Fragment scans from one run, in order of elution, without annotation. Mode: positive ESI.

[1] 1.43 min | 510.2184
(69.0341, 8)
(71.0497, 32)
(83.0495, 6)
(85.0288, 39)
(129.0545, 14)
(153.0545, 23)
(170.0572, 8)
(185.0807, 100)
(186.0841, 9)
(209.0810, 5)

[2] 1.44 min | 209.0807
(121.0650, 31)
(149.0233, 46)
(163.0388, 36)
(166.0623, 34)
(167.0702, 30)
(177.0546, 39)
(178.0624, 100)
(194.0209, 39)
(194.0573, 78)
(209.0804, 29)

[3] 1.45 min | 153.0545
(79.0216, 7)
(93.0338, 6)
(109.0110, 10)
(110.0364, 31)
(111.0445, 16)
(123.0083, 16)
(125.0597, 100)
(139.0388, 32)
(143.0338, 9)
(153.0545, 45)

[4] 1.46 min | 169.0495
(65.0392, 18)
(93.0338, 51)
(109.0286, 50)
(111.0442, 61)
(125.0597, 32)
(126.0312, 19)
(141.0545, 100)
(151.0388, 15)
(155.0337, 17)
(169.0493, 45)

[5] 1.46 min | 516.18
(169.0468, 11)
(192.0389, 9)
(206.0543, 13)
(207.0628, 12)
(315.1047, 8)
(331.0992, 27)
(369.1153, 35)
(370.1207, 9)
(485.1223, 13)
(516.1765, 100)

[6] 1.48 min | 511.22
(69.0341, 9)
(71.0497, 34)
(83.0496, 6)
(85.0289, 43)
(129.0547, 13)
(153.0545, 25)
(170.0573, 7)
(185.0808, 100)
(186.0842, 16)
(197.0808, 7)

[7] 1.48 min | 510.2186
(69.0340, 9)
(71.0497, 33)
(83.0496, 7)
(85.0288, 40)
(129.0547, 13)
(153.0544, 19)
(170.0571, 8)
(185.0808, 100)
(186.0844, 7)
(277.1062, 6)

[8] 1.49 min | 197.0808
(73.0289, 27)
(125.0598, 15)
(151.0388, 100)
(152.0421, 6)
(179.0701, 22)
(182.0572, 6)
(197.0806, 4)

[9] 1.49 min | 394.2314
(63.8909, 2)
(266.1836, 29)
(267.1867, 3)
(377.2035, 1)
(394.2311, 100)

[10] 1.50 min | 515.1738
(167.0702, 1)
(169.0473, 2)
(206.0555, 2)
(207.0624, 2)
(243.0835, 2)
(315.1061, 3)
(331.0990, 10)
(369.1149, 15)
(485.1272, 3)
(515.1731, 100)

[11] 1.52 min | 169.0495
(65.0392, 16)
(93.0338, 48)
(109.0286, 28)
(111.0443, 39)
(125.0597, 25)
(126.0312, 17)
(141.0545, 100)
(142.0578, 6)
(151.0389, 12)
(169.0494, 40)

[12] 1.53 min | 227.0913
(73.0290, 42)
(114.0914, 12)
(121.0649, 15)
(123.0442, 12)
(140.0467, 40)
(149.0596, 19)
(155.0701, 35)
(167.0702, 35)
(181.0494, 100)
(209.0809, 17)

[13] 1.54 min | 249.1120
(129.0699, 24)
(131.0855, 36)
(159.0804, 77)
(161.0961, 21)
(171.0803, 17)
(187.0753, 59)
(189.0910, 30)
(204.0782, 34)
(231.1013, 23)
(249.1120, 100)

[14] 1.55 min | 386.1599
(70.0657, 100)
(114.0915, 68)
(115.0948, 5)
(123.0441, 8)
(131.1179, 4)
(151.0389, 7)
(165.0544, 7)
(177.0545, 53)
(227.1751, 8)
(329.1016, 9)

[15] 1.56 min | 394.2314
(63.8903, 2)
(266.1836, 26)
(267.1868, 2)
(376.2189, 1)
(377.2038, 1)
(394.2310, 100)

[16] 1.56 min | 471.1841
(113.0212, 12)
(114.0914, 9)
(185.0418, 15)
(203.0521, 9)
(234.0860, 100)
(235.0906, 13)
(259.0781, 24)
(277.1045, 13)
(441.1725, 18)
(471.1836, 93)

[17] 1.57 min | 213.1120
(88.0761, 4)
(98.0603, 6)
(107.0494, 48)
(114.0915, 26)
(135.0804, 19)
(163.0752, 29)
(167.0701, 100)
(168.0735, 8)
(180.0779, 5)
(195.1011, 8)

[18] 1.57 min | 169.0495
(81.0339, 6)
(93.0338, 9)
(109.0285, 29)
(111.0441, 17)
(125.0598, 8)
(126.0311, 15)
(141.0544, 100)
(142.0578, 5)
(155.0334, 4)
(169.0493, 36)

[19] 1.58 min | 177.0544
(91.0545, 12)
(93.0702, 40)
(103.0545, 9)
(105.0701, 19)
(117.0336, 20)
(121.0648, 53)
(135.0802, 10)
(145.0282, 50)
(149.0595, 100)
(177.0544, 62)

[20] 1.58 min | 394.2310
(266.1835, 26)
(267.1869, 8)
(376.2192, 1)
(377.2034, 2)
(378.2374, 8)
(394.2309, 100)

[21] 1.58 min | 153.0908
(67.0548, 66)
(79.0547, 31)
(81.0703, 26)
(107.0857, 100)
(109.1013, 17)
(111.0442, 70)
(123.0083, 18)
(135.0804, 19)
(143.0337, 18)
(153.0908, 34)

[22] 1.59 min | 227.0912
(73.0289, 44)
(114.0914, 9)
(121.0648, 12)
(123.0440, 10)
(140.0467, 40)
(149.0596, 11)
(155.0701, 37)
(167.0701, 11)
(181.0493, 100)
(209.0806, 18)

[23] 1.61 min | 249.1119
(129.0698, 19)
(131.0855, 32)
(159.0803, 78)
(161.0959, 25)
(171.0800, 18)
(187.0752, 54)
(189.0909, 29)
(204.0780, 33)
(231.1012, 22)
(249.1118, 100)

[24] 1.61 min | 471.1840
(113.0210, 13)
(114.0914, 22)
(185.0416, 17)
(227.1754, 15)
(234.0859, 100)
(235.0919, 13)
(259.0783, 22)
(277.1040, 11)
(441.1704, 15)
(471.1833, 92)

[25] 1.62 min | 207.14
(91.0545, 30)
(95.0858, 100)
(119.0492, 72)
(119.0855, 28)
(123.0804, 80)
(147.0439, 65)
(149.0959, 37)
(161.1321, 25)
(175.0388, 57)
(207.1377, 29)

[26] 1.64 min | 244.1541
(85.0652, 73)
(113.0599, 43)
(114.0915, 100)
(115.0949, 6)
(123.0805, 7)
(132.1019, 18)

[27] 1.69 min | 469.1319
(123.0442, 7)
(153.0180, 13)
(155.0701, 6)
(175.0365, 15)
(185.0420, 6)
(229.0686, 8)
(317.0841, 91)
(318.0883, 8)
(337.0891, 13)
(469.1312, 100)

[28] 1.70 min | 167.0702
(79.0216, 5)
(79.0546, 6)
(107.0493, 28)
(134.9196, 8)
(135.0439, 40)
(136.0472, 3)
(149.0596, 3)
(152.0468, 5)
(157.0107, 5)
(167.0700, 100)

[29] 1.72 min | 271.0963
(119.0492, 19)
(153.0697, 25)
(155.0853, 26)
(165.0697, 86)
(181.0646, 19)
(183.0803, 91)
(193.0632, 32)
(211.0751, 100)
(212.0811, 21)
(271.0957, 28)

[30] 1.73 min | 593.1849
(137.0597, 8)
(192.0027, 50)
(204.0756, 8)
(279.1204, 5)
(309.0573, 6)
(337.0528, 32)
(353.0459, 6)
(355.0636, 7)
(411.0890, 8)
(593.1838, 100)

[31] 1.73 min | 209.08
(106.0416, 19)
(121.0649, 100)
(149.0232, 56)
(149.0596, 69)
(153.0544, 19)
(163.0387, 42)
(177.0545, 88)
(181.0494, 30)
(194.0208, 47)
(209.0793, 39)

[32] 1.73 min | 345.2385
(96.0810, 6)
(114.0914, 100)
(115.0948, 4)
(132.1018, 17)
(137.0595, 25)
(227.1750, 8)
(228.1591, 58)
(229.1629, 5)
(245.1855, 14)
(327.2274, 23)

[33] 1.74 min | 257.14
(105.0702, 8)
(133.0648, 23)
(134.9560, 100)
(137.0596, 45)
(150.9509, 90)
(152.9666, 47)
(165.0910, 9)
(168.9614, 24)
(178.9458, 58)
(196.9565, 41)

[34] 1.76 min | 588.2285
(127.0389, 11)
(133.0646, 14)
(137.0598, 19)
(153.0180, 100)
(154.0216, 5)
(165.0907, 11)
(171.0286, 13)
(297.0602, 5)

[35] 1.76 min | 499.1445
(64.0333, 6)
(96.0811, 6)
(114.0914, 100)
(115.0948, 7)
(131.1177, 7)
(153.0181, 64)
(155.0337, 12)
(227.1751, 18)
(228.1592, 9)
(244.2018, 8)

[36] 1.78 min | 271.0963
(119.0492, 21)
(153.0697, 23)
(155.0853, 27)
(165.0698, 92)
(181.0647, 20)
(183.0804, 100)
(193.0633, 29)
(211.0752, 99)
(212.0812, 20)
(271.0959, 26)

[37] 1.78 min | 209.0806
(93.0702, 22)
(107.0858, 19)
(121.0649, 100)
(131.0855, 24)
(145.1010, 13)
(149.0596, 55)
(149.0959, 32)
(151.1115, 14)
(177.0544, 74)
(209.0795, 18)

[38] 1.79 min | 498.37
(114.0914, 100)
(127.0390, 6)
(153.0180, 84)
(171.0286, 8)
(185.0806, 8)
(209.1643, 6)
(226.1911, 8)
(227.1749, 18)
(228.1589, 9)
(244.2014, 8)

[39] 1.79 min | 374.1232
(123.0441, 29)
(167.0702, 6)
(177.0545, 58)
(177.0902, 9)
(189.0542, 7)
(205.0494, 100)
(206.0529, 9)
(217.0492, 18)
(222.0758, 15)
(311.0912, 8)

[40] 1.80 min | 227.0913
(85.0652, 22)
(97.0650, 26)
(121.0648, 81)
(149.0596, 39)
(155.0702, 14)
(167.0701, 55)
(177.0544, 100)
(178.0606, 17)
(181.0857, 44)
(209.0807, 16)

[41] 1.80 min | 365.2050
(347.1937, 100)
(348.1966, 15)
(365.2041, 45)

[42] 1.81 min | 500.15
(81.0339, 7)
(97.0286, 5)
(109.0286, 6)
(127.0390, 9)
(153.0181, 100)
(153.0535, 5)
(154.0214, 12)
(155.0337, 11)
(171.0285, 9)
(185.0807, 9)

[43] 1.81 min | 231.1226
(55.0549, 14)
(57.0342, 14)
(69.0704, 15)
(83.0859, 100)
(111.0806, 40)
(129.0910, 6)
(139.0752, 6)
(153.0180, 12)
(157.0858, 16)
(175.0963, 17)

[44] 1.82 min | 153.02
(65.0392, 18)
(93.0339, 100)
(94.0372, 5)
(110.0365, 8)
(111.0443, 65)
(125.0598, 86)
(126.0632, 5)
(153.0184, 14)

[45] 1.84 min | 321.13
(107.0494, 7)
(109.0287, 7)
(111.0443, 8)
(121.0650, 12)
(122.0727, 15)
(127.0390, 50)
(139.0389, 13)
(155.0338, 100)
(156.0371, 6)
(163.0753, 12)

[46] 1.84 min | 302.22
(114.0914, 100)
(115.0947, 12)
(132.1018, 7)
(228.1591, 9)

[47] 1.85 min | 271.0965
(91.0546, 22)
(119.0493, 25)
(153.0698, 24)
(155.0853, 22)
(165.0699, 91)
(181.0645, 18)
(183.0804, 94)
(193.0636, 29)
(211.0753, 100)
(212.0811, 21)

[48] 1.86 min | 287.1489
(107.0494, 35)
(114.0916, 7)
(135.0804, 20)
(163.0753, 44)
(164.0784, 5)
(167.0702, 100)
(168.0737, 8)
(193.0857, 5)
(195.1016, 24)
(213.1120, 4)

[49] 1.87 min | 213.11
(83.0860, 15)
(107.0494, 50)
(111.0806, 7)
(135.0804, 18)
(157.0856, 5)
(163.0753, 28)
(167.0702, 100)
(168.0741, 7)
(195.0917, 13)
(213.1132, 10)

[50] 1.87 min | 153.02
(65.0392, 17)
(93.0339, 100)
(94.0372, 5)
(110.0366, 8)
(111.0444, 49)
(125.0599, 77)
(126.0631, 5)
(153.0185, 6)

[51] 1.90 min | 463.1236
(145.0284, 4)
(153.0181, 100)
(154.0216, 5)
(177.0547, 13)
(232.0732, 5)
(247.0965, 14)
(275.0912, 20)
(317.0649, 5)
(446.2625, 86)

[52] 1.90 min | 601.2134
(71.0498, 14)
(85.0289, 17)
(107.0494, 12)
(153.0182, 60)
(163.0755, 40)
(167.0703, 100)
(195.1016, 41)
(213.1122, 36)
(217.0858, 12)
(383.1496, 14)

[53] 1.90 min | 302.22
(62.0191, 4)
(114.0916, 100)
(115.0949, 12)
(132.1020, 7)
(151.0389, 5)
(228.1594, 8)

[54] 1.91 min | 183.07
(95.0495, 79)
(96.0528, 4)
(123.0442, 100)
(124.0474, 6)
(140.0467, 27)
(155.0702, 21)
(167.0703, 6)
(169.0494, 14)

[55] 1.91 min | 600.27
(71.0498, 22)
(85.0289, 28)
(153.0181, 39)
(163.0752, 34)
(167.0703, 100)
(195.1014, 29)
(213.1121, 23)
(217.0860, 21)
(330.1098, 20)
(383.1490, 32)

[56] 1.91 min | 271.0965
(91.0546, 21)
(119.0493, 22)
(153.0698, 26)
(155.0855, 25)
(165.0697, 90)
(183.0803, 99)
(193.0632, 29)
(211.0752, 100)
(212.0807, 19)
(271.0962, 28)

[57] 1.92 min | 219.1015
(131.0854, 32)
(141.0696, 18)
(157.0647, 20)
(159.0802, 36)
(169.0642, 14)
(174.0673, 49)
(175.0749, 19)
(189.0907, 100)
(201.0908, 41)
(219.1011, 49)

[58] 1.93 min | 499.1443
(81.0338, 6)
(97.0287, 4)
(109.0286, 7)
(127.0389, 9)
(153.0181, 100)
(153.0536, 4)
(154.0216, 5)
(171.0285, 10)
(185.0807, 12)

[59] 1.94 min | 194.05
(133.0284, 86)
(134.0316, 14)
(137.0596, 15)
(145.0282, 5)
(149.0596, 11)
(165.0546, 18)
(177.0546, 6)
(178.0259, 37)
(179.0293, 6)
(194.0527, 100)

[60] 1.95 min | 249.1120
(129.0702, 22)
(131.0857, 35)
(159.0806, 79)
(161.0961, 24)
(171.0803, 20)
(187.0755, 56)
(189.0910, 30)
(204.0782, 35)
(231.1014, 21)
(249.1124, 100)

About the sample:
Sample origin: Euphorbiaceae
Mass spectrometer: Q-Exactive Plus
Preparation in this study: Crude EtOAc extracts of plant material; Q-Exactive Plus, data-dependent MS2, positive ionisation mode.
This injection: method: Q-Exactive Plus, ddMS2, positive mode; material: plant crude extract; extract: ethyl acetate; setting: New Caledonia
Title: New Caledonian Euphorbiaceae part1
